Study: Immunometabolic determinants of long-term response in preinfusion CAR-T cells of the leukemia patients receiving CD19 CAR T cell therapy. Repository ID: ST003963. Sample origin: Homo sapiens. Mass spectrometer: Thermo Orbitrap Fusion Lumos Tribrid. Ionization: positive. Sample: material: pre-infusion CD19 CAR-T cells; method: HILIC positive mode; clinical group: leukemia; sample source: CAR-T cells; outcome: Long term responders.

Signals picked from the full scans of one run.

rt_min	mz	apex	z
0.99	222.149	3.4e5	-
0.99	132.081	3.4e5	-
0.99	115.054	3.3e5	-
0.99	277.107	3.0e5	-
0.99	279.123	2.9e5	-
0.99	147.065	2.4e5	-
0.99	258.206	2.4e5	-
0.99	333.279	2.2e5	-
0.99	376.233	2.0e5	-
0.99	299.149	1.8e5	-
0.99	341.196	1.7e5	-
0.99	253.144	1.6e5	-
0.99	93.070	1.5e5	-
0.99	129.055	1.5e5	-
1.00	267.123	1.0e6	-
1.00	80.049	7.4e5	-
1.00	121.065	7.4e5	-
1.00	97.065	6.6e5	-
1.00	103.054	4.3e5	-
1.00	295.227	4.1e5	-
1.00	512.415	4.1e5	-
1.00	241.108	3.8e5	-
1.00	280.264	3.6e5	-
1.00	169.086	3.6e5	-
1.00	346.132	3.1e5	-
1.00	153.091	3.1e5	-
1.00	440.358	3.1e5	-
1.00	296.243	2.8e5	-
1.00	584.473	2.5e5	-
1.00	267.159	2.4e5	-
1.00	540.447	2.3e5	-
1.00	269.138	1.9e5	-
1.00	362.218	1.6e5	-
1.00	239.164	1.3e5	-
1.01	361.274	1.0e6	-
1.01	363.290	8.3e5	-
1.01	389.305	8.2e5	-
1.01	297.133	8.1e5	-
1.01	171.149	7.5e5	-
1.01	267.180	6.1e5	-
1.01	570.457	6.0e5	-
1.01	109.101	4.4e5	-
1.01	372.347	4.4e5	-
1.01	111.080	4.2e5	-
1.01	279.232	3.4e5	-
1.01	139.075	3.1e5	-
1.01	109.065	2.9e5	-
1.01	211.133	2.9e5	-
1.01	179.107	2.9e5	-
1.01	165.091	2.4e5	-
1.01	283.154	2.2e5	-
1.01	193.122	2.2e5	-
1.01	209.117	2.0e5	-
1.01	241.143	2.0e5	-
1.01	95.049	1.6e5	-
1.01	151.076	1.5e5	-
1.01	253.180	1.4e5	-
1.02	415.342	8.2e5	-
1.02	337.274	6.3e5	-
1.02	422.348	4.8e5	-
1.02	212.164	4.4e5	-
1.02	336.202	3.2e5	-
1.02	431.207	2.4e5	-
1.02	450.379	2.2e5	-
1.02	195.102	1.4e5	-
1.03	86.952	1.0e6	-
1.03	718.538	1.0e6	1
1.03	89.842	7.4e5	-
1.03	87.176	7.3e5	-
1.03	720.553	7.2e5	1
1.03	87.400	6.1e5	-
1.03	790.571	5.6e5	1
1.03	712.528	5.6e5	-
1.03	86.953	5.4e5	-
1.03	87.177	4.7e5	-
1.03	550.629	4.3e5	-
1.03	89.844	4.1e5	-
1.03	90.066	3.9e5	-
1.03	87.287	3.6e5	-
1.03	84.397	3.4e5	-
1.03	575.503	3.4e5	-
1.03	90.068	3.2e5	-
1.03	87.511	2.3e5	-
1.03	84.398	2.1e5	-
1.04	770.567	1.1e6	1
1.04	798.599	1.1e6	1
1.04	748.528	1.1e6	1
1.04	154.977	1.1e6	-
1.04	774.599	1.0e6	1
1.04	84.285	9.4e5	-
1.04	716.559	9.2e5	1
1.04	740.522	8.6e5	-
1.04	84.511	8.2e5	-
1.04	664.528	7.4e5	-
1.04	196.004	7.4e5	-
1.04	752.557	7.2e5	1
1.04	764.522	6.7e5	1
1.04	792.553	6.4e5	-
1.04	81.394	6.2e5	-
1.04	692.558	5.9e5	1
1.04	84.621	5.9e5	-
1.04	690.543	5.5e5	1
1.04	622.480	5.4e5	-
1.04	84.287	5.3e5	-
1.04	742.538	5.2e5	-
1.04	360.362	5.0e5	-
1.04	778.538	4.9e5	-
1.04	743.542	4.7e5	-
1.04	199.999	4.5e5	-
1.04	790.537	4.4e5	-
1.04	87.063	4.4e5	-
1.04	740.559	4.3e5	-
1.04	788.544	4.2e5	-
1.04	98.984	4.2e5	-
1.04	728.522	3.9e5	-
1.04	89.954	3.7e5	-
1.04	603.535	3.7e5	-
1.04	81.396	3.5e5	-
1.04	84.622	3.5e5	-
1.04	601.519	3.2e5	-
1.04	326.378	3.0e5	-
1.04	158.973	2.7e5	-
1.04	90.178	2.6e5	-
1.04	87.513	2.5e5	-
1.04	81.506	2.5e5	-
1.04	87.065	2.2e5	-
1.04	110.060	1.8e5	-
1.04	599.503	1.6e5	-
1.04	467.301	1.6e5	-
1.05	678.470	8.9e5	1
1.05	332.331	8.8e5	-
1.05	690.470	4.6e5	-
1.05	776.579	2.9e5	-
1.05	716.524	2.6e5	-
1.06	304.300	4.8e5	-
1.07	184.206	8.7e5	-
1.07	676.454	6.6e5	-
1.07	100.112	4.7e5	-
1.07	131.081	2.3e5	-
1.09	147.113	9.7e5	-
1.09	131.118	6.3e5	-
1.09	189.123	4.2e5	-
1.09	664.455	4.1e5	-
1.09	620.392	3.8e5	-
1.09	258.279	3.2e5	-
1.09	146.154	3.0e5	-
1.10	594.377	1.0e6	1
1.10	536.165	9.8e5	-
1.10	689.559	9.6e5	1
1.10	622.408	7.4e5	1
1.10	402.358	4.4e5	-
1.10	78.175	3.6e5	-
1.10	564.360	3.3e5	-
1.10	538.163	3.0e5	-
1.10	163.133	2.8e5	-
1.11	302.305	1.0e6	-
1.11	428.374	7.3e5	-
1.11	488.301	7.0e5	-
1.11	369.347	6.5e5	-
1.11	272.295	6.5e5	-
1.11	230.248	6.0e5	-
1.11	358.228	5.5e5	-
1.11	281.295	5.1e5	-
1.11	392.246	4.9e5	-
1.11	219.113	4.8e5	-
1.11	358.368	4.7e5	-
1.11	470.259	4.3e5	-
1.11	201.070	4.1e5	-
1.11	432.280	4.1e5	-
1.11	182.165	4.0e5	-
1.11	344.228	3.5e5	-
1.11	443.233	3.4e5	-
1.11	327.008	2.9e5	-
1.12	288.253	7.6e5	-
1.12	97.076	6.9e5	-
1.12	608.391	3.7e5	-
1.12	239.079	3.3e5	-
1.12	187.108	3.2e5	-
1.12	141.983	3.1e5	-
1.13	372.243	9.1e5	1
1.13	200.201	8.5e5	-
1.13	165.991	7.6e5	-
1.13	209.138	5.5e5	-
1.13	218.211	5.2e5	-
1.13	87.092	4.2e5	-
1.13	181.170	3.6e5	-
1.13	165.139	3.3e5	-
1.13	201.124	2.1e5	-
1.14	676.547	1.1e6	1
1.14	86.096	3.5e5	-
1.14	132.102	3.1e5	-
1.14	283.175	3.0e5	-
1.14	388.254	2.9e5	-
1.14	98.060	2.4e5	-
1.15	426.358	7.7e5	-
1.15	508.376	6.1e5	-
1.15	145.097	4.3e5	-
1.15	184.002	2.4e5	-
1.15	216.134	2.2e5	-
1.16	139.988	9.6e5	-
